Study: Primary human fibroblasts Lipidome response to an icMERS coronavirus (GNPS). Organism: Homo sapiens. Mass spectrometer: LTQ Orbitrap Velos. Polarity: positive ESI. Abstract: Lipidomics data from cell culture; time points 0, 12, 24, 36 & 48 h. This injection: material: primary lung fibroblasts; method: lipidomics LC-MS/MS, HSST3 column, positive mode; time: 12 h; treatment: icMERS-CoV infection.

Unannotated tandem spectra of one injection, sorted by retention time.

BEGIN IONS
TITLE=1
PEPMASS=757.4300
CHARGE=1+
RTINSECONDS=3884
184.0434 13
342.1151 10
363.4234 20
381.4380 64
616.7256 8
640.8254 7
683.9939 8
697.4507 33
698.6897 22
699.7616 12
721.9282 8
738.8406 37
739.8433 100
740.5741 54
END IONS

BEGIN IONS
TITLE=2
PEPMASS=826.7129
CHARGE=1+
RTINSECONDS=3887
184.0372 40
525.5527 3
641.4951 5
646.8352 8
685.7073 100
766.7319 8
767.6562 60
768.6796 5
770.7161 5
783.7592 27
790.9423 6
808.2977 4
808.9159 75
809.9176 11
END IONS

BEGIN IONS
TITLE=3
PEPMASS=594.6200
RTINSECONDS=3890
239.2728 10
267.2774 21
268.2480 2
295.3657 23
310.3786 34
311.3412 6
323.4030 14
534.5573 2
559.7202 2
565.8528 4
566.8218 2
575.8269 4
576.7501 100
577.6810 8
END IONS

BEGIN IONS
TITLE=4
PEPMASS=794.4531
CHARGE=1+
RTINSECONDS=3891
146.9814 1
162.9554 2
184.0727 42
252.2677 11
264.2679 100
282.2783 11
368.3879 2
395.3879 2
602.6205 1
614.6226 3
616.6363 5
632.6329 3
END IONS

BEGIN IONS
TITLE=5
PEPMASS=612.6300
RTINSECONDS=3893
262.2850 100
264.2815 11
283.1690 4
355.1087 25
356.1599 19
357.1170 44
358.0891 5
368.4461 8
373.2218 2
547.7336 2
579.0801 5
593.9321 4
594.7445 16
595.6169 10
END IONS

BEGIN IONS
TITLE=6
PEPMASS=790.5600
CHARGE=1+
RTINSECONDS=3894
184.0933 58
185.0334 10
186.0207 2
524.5996 1
605.6902 100
606.6536 2
649.7384 5
666.7523 1
730.8392 2
747.6675 3
771.8069 4
772.8617 10
773.8589 1
END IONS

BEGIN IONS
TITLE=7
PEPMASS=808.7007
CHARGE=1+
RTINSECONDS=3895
95.0854 2
109.1010 2
124.9995 3
146.9814 3
184.0728 49
250.2522 5
252.2679 13
264.2680 100
266.2834 6
278.2834 40
282.2785 12
296.2939 5
382.4032 2
630.6537 3
END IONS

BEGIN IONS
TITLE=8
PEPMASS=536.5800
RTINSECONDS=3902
281.0457 15
503.1557 27
517.8605 3
519.1577 100
END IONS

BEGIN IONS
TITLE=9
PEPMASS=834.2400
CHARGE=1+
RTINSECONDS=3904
149.0445 55
184.0728 47
221.0836 56
225.0422 25
239.0941 36
281.0504 33
285.0089 28
299.0611 61
300.0614 21
301.0583 23
355.0690 100
356.0695 50
357.0668 68
359.0278 30
END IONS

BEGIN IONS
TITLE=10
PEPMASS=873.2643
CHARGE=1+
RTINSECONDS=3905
95.0856 2
109.1008 3
146.9810 9
184.0726 100
185.0749 3
246.0895 4
649.3935 2
667.5868 2
689.5804 6
690.5925 4
761.5134 7
813.5746 11
814.5735 6
854.8369 3
END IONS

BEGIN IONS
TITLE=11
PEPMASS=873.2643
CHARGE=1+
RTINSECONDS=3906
184.1284 10
588.6472 5
589.7407 5
687.8370 14
785.6699 5
797.8718 5
813.0424 21
813.7646 100
814.8422 57
817.7363 9
827.7698 5
840.8866 5
854.9177 79
855.8927 29
END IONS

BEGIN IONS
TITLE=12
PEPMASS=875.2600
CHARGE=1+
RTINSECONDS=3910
184.1731 26
558.8217 9
601.7214 12
690.6887 22
733.8357 78
734.7889 35
814.9445 12
815.7880 41
816.8921 23
831.8000 100
832.8635 48
840.8245 13
856.9835 52
858.0585 28
END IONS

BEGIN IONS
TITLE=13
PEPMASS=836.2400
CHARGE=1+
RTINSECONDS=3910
149.0443 58
184.0727 55
221.0833 45
225.0418 24
239.0940 29
299.0605 42
300.0609 26
301.0581 41
355.0688 55
356.0692 54
357.0663 100
358.0667 35
361.0244 29
652.5979 46
END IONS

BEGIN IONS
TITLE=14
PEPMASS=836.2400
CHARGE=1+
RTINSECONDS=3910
281.0419 20
282.0329 15
283.0409 22
355.1039 63
356.1153 60
357.0947 100
358.1027 41
359.0881 35
431.2113 15
505.1865 21
507.1737 14
776.6877 59
777.7395 29
819.2297 17
END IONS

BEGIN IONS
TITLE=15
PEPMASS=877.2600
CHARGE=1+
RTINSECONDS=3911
184.1115 69
694.6427 19
735.7804 100
736.7223 42
753.7502 8
816.9800 7
817.7860 24
818.8241 35
827.8557 12
833.8507 47
834.7720 14
858.8899 42
859.9084 41
868.3761 10
END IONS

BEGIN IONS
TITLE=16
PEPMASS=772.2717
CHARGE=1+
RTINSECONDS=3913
149.0444 44
167.0549 14
184.0728 100
207.0313 5
221.0836 76
225.0422 59
239.0941 48
281.0504 22
295.1023 24
299.0610 37
309.2779 7
313.1128 5
355.0687 9
369.1209 11
END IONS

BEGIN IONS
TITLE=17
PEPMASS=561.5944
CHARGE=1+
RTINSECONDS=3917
137.0533 4
165.1429 6
309.3002 6
351.3922 5
393.4840 5
421.3381 4
503.5816 10
505.6109 4
515.7092 5
519.5855 7
525.5767 8
542.6960 8
543.6321 100
544.5678 9
END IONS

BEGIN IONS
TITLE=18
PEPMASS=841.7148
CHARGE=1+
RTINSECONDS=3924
184.0637 100
656.7495 13
661.9131 3
700.8341 2
764.6837 3
781.7836 13
782.7430 39
783.8420 5
794.6869 7
795.8064 3
809.9150 3
823.0175 4
823.8921 66
824.9392 3
END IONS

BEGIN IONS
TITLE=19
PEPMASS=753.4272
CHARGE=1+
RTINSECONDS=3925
340.0375 21
361.4153 45
362.4345 4
378.1812 3
379.4496 100
392.3723 11
393.3590 9
622.7664 3
695.7933 3
696.7688 10
697.7028 11
734.9637 7
735.8228 25
736.5145 47
END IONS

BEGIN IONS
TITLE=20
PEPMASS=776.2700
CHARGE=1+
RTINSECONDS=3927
149.0444 13
184.0728 100
185.0766 9
221.0836 17
222.0841 6
223.0802 9
225.0423 12
226.0425 6
227.0387 9
239.0943 9
240.0947 5
241.0906 7
299.0608 5
301.0580 6
END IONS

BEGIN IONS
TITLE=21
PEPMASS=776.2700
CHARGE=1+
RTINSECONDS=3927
184.0281 45
221.0859 46
222.0796 26
223.0475 32
295.0829 32
296.1107 27
297.0815 50
369.1748 24
370.1760 24
371.1391 58
372.1456 30
373.1377 23
757.8367 29
759.1068 100
END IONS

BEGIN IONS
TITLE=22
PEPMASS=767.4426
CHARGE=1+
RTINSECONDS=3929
340.0449 16
375.4125 37
393.4038 100
625.6429 6
626.6584 24
636.8733 5
693.6738 6
707.7684 4
708.7135 4
710.7485 8
711.6724 24
748.9603 13
749.8109 41
750.5560 39
END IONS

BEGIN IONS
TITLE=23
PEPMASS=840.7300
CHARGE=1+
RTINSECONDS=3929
123.0804 2
124.9990 3
146.9812 12
184.0726 100
185.0764 5
207.9982 3
635.6482 2
655.6263 3
656.6248 8
657.6299 42
763.4995 2
775.5448 6
780.6210 4
781.6222 26
END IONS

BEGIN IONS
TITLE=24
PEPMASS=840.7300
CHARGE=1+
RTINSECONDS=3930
184.0321 3
655.7598 23
656.8141 3
657.7535 4
660.8219 8
699.8107 5
763.6716 6
780.8025 16
781.7532 100
782.6731 4
793.6473 11
821.9640 3
822.8810 43
823.9922 3
END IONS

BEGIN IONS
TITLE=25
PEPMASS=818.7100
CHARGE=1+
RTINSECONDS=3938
184.0151 100
184.9955 20
186.0113 6
311.3177 15
633.8375 3
676.7190 2
677.7490 11
758.8663 2
759.7485 4
775.4393 2
782.9653 2
799.9204 2
800.8683 34
801.8137 3
END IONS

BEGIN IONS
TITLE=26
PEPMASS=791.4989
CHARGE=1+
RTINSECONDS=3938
95.0854 4
97.1011 3
109.1010 3
111.1168 3
123.1164 3
124.9997 3
146.9814 3
184.0726 100
185.0762 17
186.0771 8
264.2683 6
322.0127 6
651.5315 6
668.6287 17
END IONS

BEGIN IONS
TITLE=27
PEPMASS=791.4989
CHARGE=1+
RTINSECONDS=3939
184.1019 15
322.0566 25
323.0926 6
435.4983 38
436.5342 100
607.6828 34
612.6730 7
651.6989 55
668.7579 37
749.7419 7
762.6898 7
773.8597 14
774.8646 46
775.6077 40
END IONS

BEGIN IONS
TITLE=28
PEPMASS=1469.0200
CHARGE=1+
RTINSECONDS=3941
848.6163 55
869.6357 78
876.7346 57
877.5944 46
879.5852 90
897.6306 57
1093.3613 71
1335.1713 51
1411.5245 57
1437.2936 46
1450.6095 94
1451.3683 88
1452.3301 100
1457.2189 57
END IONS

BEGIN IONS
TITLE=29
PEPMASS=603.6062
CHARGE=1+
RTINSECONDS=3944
252.3009 10
365.3990 9
379.3760 9
407.4353 10
421.4455 10
435.5065 12
449.4995 10
463.5387 12
477.5574 11
491.5549 10
505.5871 10
519.6340 13
567.7111 9
585.6983 100
END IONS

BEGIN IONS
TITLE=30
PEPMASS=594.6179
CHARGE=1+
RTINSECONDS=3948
239.2804 32
295.3644 100
296.2307 5
310.3811 20
324.3797 2
480.7113 2
481.7185 3
534.7072 2
536.7061 4
559.7870 3
565.8413 2
575.7782 3
576.7749 35
577.7161 18
END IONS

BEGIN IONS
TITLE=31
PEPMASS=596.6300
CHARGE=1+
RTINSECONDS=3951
201.1470 36
240.2561 15
267.2228 33
268.2634 49
269.3221 17
295.3088 33
296.2935 61
297.3058 33
323.3274 20
324.3492 36
561.6819 25
577.8743 20
578.7019 86
579.6956 100
END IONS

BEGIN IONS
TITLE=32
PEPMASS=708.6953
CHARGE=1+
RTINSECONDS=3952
398.3795 13
409.3923 28
411.4534 18
603.7070 27
621.8510 21
632.7180 42
650.7726 96
651.6875 36
652.7095 45
663.6107 21
673.7358 24
689.8467 24
690.7659 84
691.7714 100
END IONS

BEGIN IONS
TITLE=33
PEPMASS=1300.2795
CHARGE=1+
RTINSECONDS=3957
673.6757 27
947.9768 14
965.7939 21
1008.8555 13
1046.0052 14
1225.6276 19
1240.2632 18
1242.2700 13
1254.0355 16
1263.9996 17
1264.6283 13
1282.2159 100
1283.1619 30
1284.1880 13
END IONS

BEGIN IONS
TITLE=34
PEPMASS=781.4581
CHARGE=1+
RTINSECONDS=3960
277.3025 1
319.3767 1
340.0658 14
389.4760 44
406.1273 3
407.4888 100
408.4407 2
656.8306 2
657.8213 1
664.9193 1
725.7648 3
746.8486 2
763.6755 11
764.5282 30
END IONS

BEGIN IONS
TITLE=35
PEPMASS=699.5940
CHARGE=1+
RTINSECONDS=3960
269.2573 5
357.3476 47
375.3000 16
385.4182 3
411.3531 1
429.3622 100
430.0842 4
447.3908 3
680.8303 5
681.7045 48
END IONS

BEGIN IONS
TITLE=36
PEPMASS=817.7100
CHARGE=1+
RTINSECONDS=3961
184.0538 100
185.0015 15
186.0749 4
676.1255 1
676.7535 13
782.0138 1
799.2125 3
799.8617 31
800.7614 2
END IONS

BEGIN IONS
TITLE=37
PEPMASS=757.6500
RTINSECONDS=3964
503.0834 13
505.4747 7
616.7497 9
644.6920 7
645.6814 11
672.7913 16
697.7633 19
698.7129 13
699.8250 54
721.8853 12
725.9092 8
738.9093 11
739.8784 100
740.9226 12
END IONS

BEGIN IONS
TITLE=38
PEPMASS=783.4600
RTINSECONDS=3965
340.0991 19
341.0635 8
342.1064 14
389.4630 38
390.4616 21
391.4620 32
407.4502 100
408.5037 64
409.4885 82
723.6321 24
724.7117 11
764.8367 15
765.8707 48
766.5901 47
END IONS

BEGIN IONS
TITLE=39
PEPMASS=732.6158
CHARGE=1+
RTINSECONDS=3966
97.1011 1
102.9846 11
111.1165 1
120.9951 46
124.9995 2
184.0727 100
193.0157 9
211.0264 1
END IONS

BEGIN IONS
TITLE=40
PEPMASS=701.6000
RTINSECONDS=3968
269.3301 6
357.3318 37
358.3238 47
359.3401 34
375.3101 11
376.3341 18
377.3379 13
429.3761 60
430.3839 99
431.3596 93
681.9030 8
682.7567 71
683.7067 100
684.6045 5
END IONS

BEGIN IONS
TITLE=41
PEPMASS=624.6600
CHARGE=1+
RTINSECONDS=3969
267.3271 11
323.3922 16
357.3006 10
588.7865 8
605.7938 41
606.8024 100
607.6781 7
END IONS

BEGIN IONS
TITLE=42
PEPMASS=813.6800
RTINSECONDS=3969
184.0264 100
184.8328 3
207.9467 2
474.5199 2
475.4018 3
628.6955 8
726.7393 3
753.7373 5
754.7373 4
755.9030 3
777.9681 3
794.9276 4
795.8541 53
796.8657 4
END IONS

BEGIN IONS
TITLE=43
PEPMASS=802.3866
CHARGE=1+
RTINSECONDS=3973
184.0239 100
185.0152 9
661.6978 93
662.4204 4
741.9553 5
742.8472 8
743.8024 8
744.8876 5
759.7450 10
766.1396 4
769.8573 4
783.8617 47
784.8877 49
785.8655 4
END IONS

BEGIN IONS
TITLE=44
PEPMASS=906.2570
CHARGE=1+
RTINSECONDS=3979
149.0444 48
167.0549 15
221.0836 59
225.0422 42
239.0941 37
281.0504 31
285.0089 33
299.0609 54
341.0169 45
355.0688 100
359.0276 85
400.9836 13
415.0354 19
429.0876 34
END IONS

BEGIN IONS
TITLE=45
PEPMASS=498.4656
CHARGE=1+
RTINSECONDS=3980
241.2711 1
268.2991 1
269.3026 1
297.3337 1
479.5370 1
483.4380 1
498.4650 100
END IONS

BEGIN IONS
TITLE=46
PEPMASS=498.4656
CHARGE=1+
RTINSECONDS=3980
479.6792 100
481.5755 29
483.6589 40
END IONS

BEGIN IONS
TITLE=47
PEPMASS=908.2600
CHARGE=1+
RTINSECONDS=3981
149.0444 85
221.0835 80
225.0421 66
239.0941 48
281.0504 39
285.0089 39
299.0609 61
341.0170 49
355.0688 100
356.0695 46
357.0666 58
359.0276 91
360.0283 42
361.0249 51
END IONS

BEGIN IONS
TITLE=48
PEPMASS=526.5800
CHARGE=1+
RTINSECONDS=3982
507.8682 100
508.8344 5
END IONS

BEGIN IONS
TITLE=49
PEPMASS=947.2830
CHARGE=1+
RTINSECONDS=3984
550.7295 9
695.2043 9
812.4958 7
862.9711 9
886.9709 20
888.0140 17
888.9622 18
897.9663 12
910.9392 12
911.9878 28
914.7645 12
915.9650 14
928.9919 100
930.1128 70
END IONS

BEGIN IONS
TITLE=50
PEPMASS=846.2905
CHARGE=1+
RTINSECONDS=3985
149.0443 59
167.0549 19
184.0726 73
185.0765 5
207.0314 7
221.0834 100
225.0421 91
239.0940 68
281.0501 28
295.1021 33
299.0608 47
313.1129 6
355.0686 13
369.1207 11
END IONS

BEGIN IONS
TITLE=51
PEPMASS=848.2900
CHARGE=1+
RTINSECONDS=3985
149.0443 70
167.0549 19
184.0726 41
221.0834 100
222.0840 24
223.0795 21
225.0420 89
226.0423 17
227.0376 17
239.0939 61
240.0947 16
281.0503 22
295.1019 27
299.0608 39
END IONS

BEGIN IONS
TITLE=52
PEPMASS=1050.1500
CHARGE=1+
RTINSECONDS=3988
268.2993 2
269.3025 1
296.3304 2
297.3340 2
507.5668 1
524.5749 50
525.5782 100
526.5817 51
END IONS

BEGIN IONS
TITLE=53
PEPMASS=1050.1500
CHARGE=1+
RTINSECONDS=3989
524.8617 59
525.7286 100
526.6461 47
527.4462 2
END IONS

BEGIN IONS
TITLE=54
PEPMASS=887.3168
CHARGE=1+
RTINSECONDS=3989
617.7283 7
768.9174 6
826.9773 24
827.8734 33
828.8533 19
830.1470 9
843.7378 6
851.0359 13
852.0886 13
855.1805 8
868.9583 100
869.9189 80
871.0261 11
878.5918 6
END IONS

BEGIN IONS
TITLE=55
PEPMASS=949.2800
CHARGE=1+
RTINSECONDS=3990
799.6578 13
818.7091 15
864.9099 15
882.2253 12
889.0371 24
890.0508 20
890.9226 19
891.8165 15
899.9634 13
913.0902 17
914.0319 48
931.0096 82
931.9543 100
932.7546 25
END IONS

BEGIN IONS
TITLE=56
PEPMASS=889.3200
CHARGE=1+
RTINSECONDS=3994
604.7880 9
605.6565 9
770.4255 9
788.8483 9
801.0048 9
828.9213 12
829.8782 26
830.8574 27
831.9023 20
843.8773 11
870.9829 79
871.9521 100
872.9877 13
880.3632 13
END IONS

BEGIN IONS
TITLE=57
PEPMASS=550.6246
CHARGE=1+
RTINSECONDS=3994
242.2471 22
284.2942 72
294.3149 93
296.3304 99
300.3255 100
532.5858 64
END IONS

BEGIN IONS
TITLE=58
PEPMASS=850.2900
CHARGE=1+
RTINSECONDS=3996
149.0443 24
167.0550 7
184.0726 100
221.0835 21
222.0838 12
223.0793 11
225.0422 28
226.0421 10
227.0387 18
239.0939 14
240.0956 6
241.0911 11
299.0618 7
301.0584 10
END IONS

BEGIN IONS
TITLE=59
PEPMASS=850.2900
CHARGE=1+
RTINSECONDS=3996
184.0140 38
221.0256 68
222.0275 46
223.1042 35
295.0813 51
296.1149 59
297.0755 78
369.0951 46
370.0972 49
371.1981 91
372.1185 38
791.8438 41
832.2189 48
833.2069 100
END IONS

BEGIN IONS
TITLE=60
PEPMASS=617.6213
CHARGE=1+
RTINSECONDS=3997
267.2583 12
281.2653 10
295.2927 10
309.3280 12
323.3697 12
351.4121 13
365.4177 15
379.4177 12
393.4441 11
407.4448 11
449.4948 11
491.5750 11
571.8002 10
599.7526 100
END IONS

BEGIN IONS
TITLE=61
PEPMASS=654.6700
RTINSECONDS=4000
284.3145 5
285.3386 4
523.6718 7
589.7011 4
596.7920 6
597.5776 22
598.5477 63
599.5123 4
607.7525 7
617.8461 6
618.7651 4
635.7699 60
636.7462 100
637.6775 11
END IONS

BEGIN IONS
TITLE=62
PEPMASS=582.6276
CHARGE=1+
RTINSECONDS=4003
300.3455 16
329.7231 9
494.4835 7
522.4295 14
523.4318 9
524.5398 14
525.5452 10
526.5676 10
527.5829 14
547.6728 13
550.7435 8
563.8924 36
564.6689 100
565.5775 77
END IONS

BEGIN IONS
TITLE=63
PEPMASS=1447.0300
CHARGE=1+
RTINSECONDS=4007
820.7969 21
827.5619 21
839.0408 20
840.8812 21
853.8302 19
854.6576 27
862.3795 18
870.2927 24
871.6683 29
873.7021 44
899.7589 19
900.7052 17
1389.4443 23
1429.3835 100
END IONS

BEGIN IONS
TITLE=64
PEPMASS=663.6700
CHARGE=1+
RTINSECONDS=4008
95.0856 1
97.1011 1
109.1011 2
123.1163 1
350.3782 1
352.3915 1
383.1395 10
439.2016 45
495.2638 100
551.3266 17
607.3920 2
644.7079 1
645.6620 1
END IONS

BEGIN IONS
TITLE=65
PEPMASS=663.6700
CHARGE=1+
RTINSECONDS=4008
551.4594 13
607.5131 100
608.5215 3
645.8222 6
646.8346 2
END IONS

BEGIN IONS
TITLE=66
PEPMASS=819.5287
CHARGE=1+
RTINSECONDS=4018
183.9790 15
185.0450 5
322.0211 14
361.3462 3
445.5123 61
463.5154 100
678.8374 3
759.8739 3
760.7798 3
761.6919 3
783.8787 3
800.9958 14
801.9237 25
802.6106 23
END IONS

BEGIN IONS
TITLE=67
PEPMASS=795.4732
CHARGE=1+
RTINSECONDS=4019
184.0492 5
264.2281 8
339.9839 11
403.4415 37
421.4560 100
614.8179 11
615.7365 12
654.7308 16
736.7487 11
738.9308 5
739.6890 30
776.9941 16
777.8693 36
778.5619 32
END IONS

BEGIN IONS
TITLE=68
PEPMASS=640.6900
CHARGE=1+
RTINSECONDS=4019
246.1577 3
423.4756 1
479.4707 2
568.6208 3
580.6199 2
582.5935 2
584.6322 2
591.7448 2
596.7267 2
604.8071 13
605.7159 17
610.8359 2
622.7595 100
623.6511 8
END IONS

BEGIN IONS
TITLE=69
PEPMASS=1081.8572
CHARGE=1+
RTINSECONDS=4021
473.4559 52
604.7062 12
605.6907 14
606.8424 23
781.6604 23
797.8824 12
994.2491 12
1020.3381 12
1022.1595 30
1046.2015 15
1050.0612 36
1063.1753 51
1064.1649 100
1065.0042 18
END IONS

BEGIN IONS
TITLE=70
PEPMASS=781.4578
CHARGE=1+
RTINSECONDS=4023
340.0007 15
389.4564 40
392.3706 3
407.4400 100
640.7223 4
656.8385 6
721.6686 9
722.7281 5
725.6917 7
745.9009 3
746.7721 5
762.7556 9
763.8118 23
764.5475 32
END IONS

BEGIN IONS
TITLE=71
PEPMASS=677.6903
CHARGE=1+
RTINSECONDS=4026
546.7242 14
601.6097 5
617.7019 19
618.7098 8
619.6422 11
621.7327 14
641.7177 13
642.8604 6
645.7012 7
649.7941 9
658.8400 12
659.7661 100
660.8120 33
661.6810 6
END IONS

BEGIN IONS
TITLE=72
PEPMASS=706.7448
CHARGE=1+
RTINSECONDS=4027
184.0627 31
565.7418 5
579.4697 3
580.5431 13
643.8597 3
646.7540 10
647.8905 6
648.7743 22
660.9100 5
670.8208 9
671.7672 7
676.8258 4
688.7502 100
689.7607 54
END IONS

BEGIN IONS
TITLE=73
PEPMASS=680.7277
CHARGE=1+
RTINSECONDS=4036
352.4144 7
368.4497 8
549.7220 9
644.8146 12
645.8350 6
661.9337 5
662.8612 100
663.8618 53
END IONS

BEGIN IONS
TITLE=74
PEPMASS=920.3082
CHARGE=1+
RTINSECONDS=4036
149.0443 35
167.0548 10
184.0726 100
207.0311 4
221.0834 59
225.0419 53
239.0939 38
281.0502 19
295.1020 18
299.0607 30
313.1126 4
355.0687 9
359.0269 3
369.1200 7
END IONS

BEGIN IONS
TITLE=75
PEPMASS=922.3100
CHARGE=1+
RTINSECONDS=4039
149.0443 78
167.0548 23
184.0726 99
221.0834 100
222.0840 24
223.0800 19
225.0420 97
226.0422 24
227.0375 19
239.0940 64
240.0946 15
281.0503 26
295.1017 20
299.0609 48
END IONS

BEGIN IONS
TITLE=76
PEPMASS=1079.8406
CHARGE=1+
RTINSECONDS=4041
473.4561 29
525.7000 34
526.6638 26
527.6347 13
553.7194 31
554.7070 33
555.6272 20
667.4994 20
695.8212 22
779.5443 31
1022.0396 17
1048.1340 22
1061.1222 32
1062.1489 100
END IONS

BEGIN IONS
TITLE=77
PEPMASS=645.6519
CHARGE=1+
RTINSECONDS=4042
379.4029 8
393.3937 10
407.4484 9
421.4321 10
435.4387 12
449.4957 10
463.5225 13
477.4951 13
491.5597 8
505.5579 13
519.5750 11
561.6575 11
609.7295 9
627.7731 100
END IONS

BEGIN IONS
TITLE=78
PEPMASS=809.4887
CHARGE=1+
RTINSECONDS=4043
305.3620 1
339.9981 14
417.5124 48
435.4930 100
436.3231 2
452.5320 2
750.7738 3
790.8840 3
791.9753 13
792.6143 20
END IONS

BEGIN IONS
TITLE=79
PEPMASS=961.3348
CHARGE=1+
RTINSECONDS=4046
811.9320 4
875.9010 3
900.9368 5
901.9332 5
902.9663 5
903.9434 3
923.0028 3
925.2356 7
925.9744 29
926.9338 21
927.9193 3
943.2465 31
944.0283 100
945.0616 57
END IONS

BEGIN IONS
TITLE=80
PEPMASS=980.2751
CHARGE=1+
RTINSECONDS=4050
149.0444 100
167.0549 32
221.0834 54
225.0420 57
239.0939 38
281.0502 50
285.0088 41
299.0608 76
300.0615 30
341.0170 28
344.9753 26
355.0692 26
359.0273 66
360.0276 29
END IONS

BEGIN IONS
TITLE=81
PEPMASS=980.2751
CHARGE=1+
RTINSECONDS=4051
149.0444 73
167.0548 21
221.0834 69
225.0420 55
239.0939 42
281.0503 57
285.0088 31
299.0609 100
341.0168 48
344.9753 18
355.0687 85
359.0274 87
415.0353 40
429.0875 22
END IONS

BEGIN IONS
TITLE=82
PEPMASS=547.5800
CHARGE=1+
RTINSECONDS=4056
151.1130 12
179.0329 8
193.1938 8
337.3545 11
351.3172 10
365.4106 9
379.3985 15
393.4630 13
421.4290 13
435.4774 12
463.5309 10
474.4878 16
529.6351 100
530.5743 37
END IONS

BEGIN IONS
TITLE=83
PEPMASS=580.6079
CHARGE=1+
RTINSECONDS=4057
285.3423 17
312.3823 17
313.3883 20
519.6816 15
520.5767 8
561.7275 14
562.7643 100
563.7371 53
END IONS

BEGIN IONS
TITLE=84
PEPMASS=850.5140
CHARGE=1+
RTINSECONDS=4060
184.1224 36
576.7113 10
709.7826 16
776.9481 10
790.8252 12
791.7968 45
792.9620 12
793.9795 10
794.8077 19
818.9152 11
820.9152 10
831.8998 19
832.8889 100
833.9414 20
END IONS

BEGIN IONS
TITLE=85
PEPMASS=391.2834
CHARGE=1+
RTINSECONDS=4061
71.0845 8
113.0920 28
148.9940 80
167.0083 17
261.2242 17
279.1631 100
280.0267 2
373.3513 5
374.3437 1
END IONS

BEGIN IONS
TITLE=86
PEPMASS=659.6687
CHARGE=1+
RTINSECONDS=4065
323.3287 10
337.3452 8
351.3279 9
365.4263 10
379.3563 9
393.4188 9
407.4380 11
435.4810 9
449.5121 9
491.5241 9
575.6973 9
601.5103 9
623.7444 11
641.7493 100
END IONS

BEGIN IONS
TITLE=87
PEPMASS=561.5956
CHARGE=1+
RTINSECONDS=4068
151.1455 8
165.2137 9
193.1699 6
295.3418 5
309.3668 8
365.4505 10
379.4504 14
449.5197 11
489.4918 7
505.6758 16
529.5224 11
542.7675 8
543.7143 100
544.6566 8
END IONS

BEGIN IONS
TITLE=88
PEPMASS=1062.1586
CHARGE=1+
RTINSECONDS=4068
254.2837 1
268.2992 11
272.2942 1
282.3149 9
296.3304 19
300.3254 2
324.3612 1
506.5640 5
520.5802 5
524.5746 100
538.5901 100
END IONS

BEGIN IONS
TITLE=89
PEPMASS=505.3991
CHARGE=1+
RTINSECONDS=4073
165.2048 5
253.1757 6
263.2775 10
281.1780 10
283.1137 10
361.4469 8
403.4150 5
431.3318 9
445.5234 9
447.3571 9
469.4498 10
487.5189 100
488.4657 7
497.0070 7
END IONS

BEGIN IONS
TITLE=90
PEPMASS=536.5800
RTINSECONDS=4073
281.0706 18
503.2070 31
519.1846 100
END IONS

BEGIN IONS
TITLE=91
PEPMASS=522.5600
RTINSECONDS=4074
272.2849 54
300.3446 74
476.5765 27
504.6069 100
END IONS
